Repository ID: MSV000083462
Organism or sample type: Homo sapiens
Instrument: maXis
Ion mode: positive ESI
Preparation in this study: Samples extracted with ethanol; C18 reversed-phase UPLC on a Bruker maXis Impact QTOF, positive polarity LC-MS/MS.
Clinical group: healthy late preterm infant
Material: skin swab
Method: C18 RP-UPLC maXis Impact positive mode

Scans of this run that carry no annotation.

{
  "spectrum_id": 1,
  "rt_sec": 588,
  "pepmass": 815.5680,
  "msms": [[117.090, 1], [157.104, 1], [175.135, 1], [186.127, 1], [233.174, 1], [313.206, 1], [337.106, 2], [387.246, 1], [389.253, 1], [447.293, 2], [448.301, 1], [505.343, 2], [563.378, 2], [621.434, 1], [679.467, 1], [737.509, 1], [795.544, 1], [815.570, 100]]
}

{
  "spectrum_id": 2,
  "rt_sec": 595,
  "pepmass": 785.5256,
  "msms": [[87.045, 6], [475.294, 5], [533.339, 5], [785.521, 100]]
}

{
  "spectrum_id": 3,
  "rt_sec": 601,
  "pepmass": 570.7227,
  "msms": [[155.079, 3], [174.071, 4], [175.073, 4], [203.094, 7], [232.119, 4], [249.066, 4], [261.138, 5], [365.149, 4], [539.284, 3], [570.723, 100]]
}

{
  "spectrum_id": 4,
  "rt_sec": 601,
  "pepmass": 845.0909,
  "msms": [[337.107, 2], [389.264, 2], [448.308, 2], [505.339, 2], [563.375, 2], [843.582, 13], [845.091, 100]]
}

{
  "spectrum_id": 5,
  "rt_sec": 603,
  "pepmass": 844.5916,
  "msms": [[117.091, 2], [337.112, 2], [505.331, 2], [563.382, 2], [621.423, 2], [680.473, 2], [844.588, 100]]
}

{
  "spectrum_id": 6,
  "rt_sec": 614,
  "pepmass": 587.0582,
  "msms": [[155.053, 40], [155.079, 82], [174.073, 75], [203.100, 73], [204.094, 49], [232.114, 50], [261.136, 52], [307.107, 42], [389.254, 50], [447.294, 51], [558.021, 100]]
}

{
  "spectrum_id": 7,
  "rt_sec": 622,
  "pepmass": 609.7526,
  "msms": [[155.080, 2], [232.119, 5], [365.152, 2], [389.258, 2], [447.302, 2], [609.751, 100]]
}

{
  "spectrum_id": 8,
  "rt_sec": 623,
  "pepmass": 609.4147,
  "msms": [[117.093, 1], [155.077, 2], [232.115, 2], [249.050, 1], [261.135, 2], [307.106, 1], [371.241, 1], [389.258, 1], [409.272, 2], [447.294, 2], [505.342, 2], [563.380, 2], [609.417, 100]]
}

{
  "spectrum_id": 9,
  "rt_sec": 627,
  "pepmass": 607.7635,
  "msms": [[117.092, 86], [155.080, 94], [174.073, 100], [175.071, 41], [186.123, 47], [203.094, 90], [232.117, 89], [233.110, 49], [290.153, 39], [365.139, 67], [380.254, 71], [409.271, 44], [447.291, 89], [563.381, 69], [597.317, 40]]
}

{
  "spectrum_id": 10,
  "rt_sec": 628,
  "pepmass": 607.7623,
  "msms": [[117.090, 44], [155.079, 61], [174.076, 59], [175.073, 55], [175.134, 100], [203.091, 60], [204.091, 50], [232.117, 69], [233.115, 56], [249.061, 41], [251.064, 41], [342.223, 47], [389.253, 52], [438.294, 78], [447.295, 60], [505.338, 55], [563.380, 48], [605.435, 43]]
}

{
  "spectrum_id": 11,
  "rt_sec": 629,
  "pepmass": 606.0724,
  "msms": [[117.091, 72], [174.073, 60], [203.094, 35], [232.113, 56], [261.135, 44], [290.156, 33], [331.212, 33], [351.228, 43], [389.250, 62], [409.272, 63], [409.775, 58], [438.296, 57], [438.793, 48], [447.295, 100], [467.308, 60], [505.341, 50], [525.852, 46], [603.425, 34]]
}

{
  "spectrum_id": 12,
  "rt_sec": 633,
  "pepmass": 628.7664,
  "msms": [[117.092, 3], [174.073, 6], [322.201, 3], [438.298, 3], [467.311, 3], [505.344, 4], [628.766, 100]]
}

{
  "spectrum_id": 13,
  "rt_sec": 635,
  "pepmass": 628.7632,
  "msms": [[174.071, 3], [232.115, 4], [261.139, 1], [268.876, 2], [286.886, 3], [389.252, 3], [438.290, 3], [447.302, 2], [505.334, 3], [563.374, 2], [628.764, 100]]
}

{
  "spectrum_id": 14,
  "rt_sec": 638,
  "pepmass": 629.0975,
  "msms": [[99.081, 1], [117.092, 2], [204.089, 2], [232.117, 2], [249.065, 1], [286.888, 2], [351.228, 1], [380.250, 2], [389.250, 1], [409.265, 2], [438.291, 2], [447.295, 2], [467.311, 1], [496.832, 1], [505.342, 2], [563.381, 2], [621.428, 2], [629.098, 100]]
}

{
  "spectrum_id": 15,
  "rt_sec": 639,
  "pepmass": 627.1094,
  "msms": [[155.080, 5], [203.095, 6], [232.115, 8], [261.139, 6], [380.247, 6], [389.254, 6], [438.291, 6], [438.789, 6], [447.294, 8], [467.311, 5], [478.005, 5], [525.862, 5], [542.008, 6], [563.379, 9], [623.038, 11], [624.036, 100], [624.385, 7], [625.039, 14]]
}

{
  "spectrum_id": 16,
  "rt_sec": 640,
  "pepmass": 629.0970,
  "msms": [[117.090, 1], [157.118, 1], [174.078, 1], [203.089, 1], [233.113, 1], [313.198, 1], [331.211, 1], [371.238, 1], [389.253, 3], [409.769, 1], [438.290, 1], [447.296, 2], [467.305, 1], [505.338, 2], [563.393, 1], [621.424, 1], [622.428, 1], [629.098, 100]]
}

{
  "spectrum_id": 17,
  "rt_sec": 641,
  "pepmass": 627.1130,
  "msms": [[157.107, 4], [174.073, 6], [175.135, 4], [203.097, 8], [249.066, 5], [261.137, 5], [389.256, 4], [438.286, 10], [447.300, 8], [448.290, 4], [479.994, 4], [505.336, 7], [542.016, 7], [563.385, 7], [623.040, 7], [624.035, 100], [624.374, 5], [625.040, 12]]
}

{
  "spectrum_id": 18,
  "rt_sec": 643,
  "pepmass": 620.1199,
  "msms": [[289.944, 6], [331.956, 7], [351.962, 6], [353.959, 6], [380.245, 4], [393.973, 16], [409.271, 4], [413.980, 11], [415.975, 12], [447.294, 4], [455.991, 16], [457.987, 5], [475.996, 20], [477.991, 36], [478.995, 4], [540.008, 100], [541.013, 10], [558.020, 38]]
}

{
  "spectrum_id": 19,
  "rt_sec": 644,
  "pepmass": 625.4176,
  "msms": [[477.992, 4], [540.009, 10], [558.018, 3], [622.032, 100], [623.036, 26]]
}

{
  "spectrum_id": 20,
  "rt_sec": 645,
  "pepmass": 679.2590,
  "msms": [[190.904, 5], [230.877, 5], [288.884, 9], [290.873, 5], [337.109, 56], [338.113, 15], [365.139, 100], [366.145, 22], [677.415, 11]]
}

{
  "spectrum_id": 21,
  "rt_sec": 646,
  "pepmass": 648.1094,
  "msms": [[232.113, 7], [337.107, 62], [338.112, 6], [389.253, 4], [496.321, 5], [525.363, 6], [648.111, 100]]
}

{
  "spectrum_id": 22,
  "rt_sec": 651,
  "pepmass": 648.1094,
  "msms": [[174.074, 2], [175.135, 2], [203.094, 1], [232.112, 1], [313.202, 2], [337.108, 10], [338.114, 2], [380.247, 2], [389.253, 2], [409.276, 2], [438.287, 2], [447.293, 3], [467.314, 2], [467.819, 1], [505.339, 2], [563.377, 2], [621.416, 3], [648.108, 100]]
}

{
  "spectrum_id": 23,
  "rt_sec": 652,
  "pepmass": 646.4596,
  "msms": [[117.091, 30], [175.134, 24], [186.126, 28], [232.116, 52], [337.105, 100], [371.241, 29], [380.244, 21], [389.254, 28], [409.266, 41], [409.775, 27], [438.288, 53], [447.294, 61], [467.311, 39], [496.332, 31], [505.334, 37], [525.361, 22], [563.368, 34], [621.424, 45]]
}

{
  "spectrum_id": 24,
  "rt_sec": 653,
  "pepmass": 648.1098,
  "msms": [[232.115, 1], [249.066, 2], [261.137, 1], [313.202, 1], [337.106, 9], [338.110, 2], [380.246, 2], [389.251, 2], [409.266, 2], [438.289, 2], [438.791, 2], [447.297, 2], [467.313, 2], [496.334, 1], [505.337, 2], [563.381, 2], [621.420, 2], [648.110, 100]]
}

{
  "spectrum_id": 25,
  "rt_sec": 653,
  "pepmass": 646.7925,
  "msms": [[155.083, 37], [174.073, 50], [204.090, 45], [232.115, 32], [233.180, 28], [313.202, 55], [337.106, 100], [380.247, 38], [389.252, 49], [409.272, 53], [438.291, 58], [438.792, 30], [447.295, 79], [467.311, 31], [505.336, 45], [563.380, 31], [621.427, 36], [622.423, 28]]
}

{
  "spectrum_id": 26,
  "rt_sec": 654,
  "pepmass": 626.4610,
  "msms": [[117.091, 4], [540.017, 4], [541.014, 11], [559.020, 3], [622.029, 4], [623.035, 100], [623.378, 5], [624.036, 29]]
}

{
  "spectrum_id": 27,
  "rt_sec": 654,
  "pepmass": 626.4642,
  "msms": [[478.991, 3], [540.011, 3], [541.012, 12], [559.025, 4], [622.032, 4], [623.035, 100], [623.384, 4], [624.036, 22]]
}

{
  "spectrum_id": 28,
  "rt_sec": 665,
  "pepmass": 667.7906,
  "msms": [[117.091, 2], [233.175, 1], [313.200, 2], [331.215, 2], [342.221, 2], [371.247, 2], [380.249, 2], [389.257, 2], [409.264, 4], [409.770, 2], [438.288, 2], [447.293, 3], [467.309, 3], [468.317, 2], [505.332, 1], [563.376, 2], [621.423, 3], [667.794, 100]]
}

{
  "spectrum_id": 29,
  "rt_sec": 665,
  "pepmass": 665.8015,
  "msms": [[155.080, 43], [186.126, 54], [351.727, 42], [380.248, 49], [389.255, 100], [409.267, 80], [438.293, 100], [438.792, 47], [447.299, 57], [467.311, 92], [496.334, 68], [505.329, 56], [505.359, 50], [525.349, 55], [554.370, 53], [563.381, 65], [612.411, 43], [621.419, 79]]
}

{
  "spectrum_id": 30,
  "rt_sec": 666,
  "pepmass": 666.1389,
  "msms": [[117.093, 50], [175.132, 45], [232.113, 52], [331.210, 55], [351.225, 50], [380.245, 55], [389.255, 70], [409.269, 81], [409.771, 48], [438.290, 67], [438.792, 41], [447.296, 100], [467.312, 41], [496.333, 80], [505.341, 71], [563.379, 93], [564.390, 43], [621.417, 90]]
}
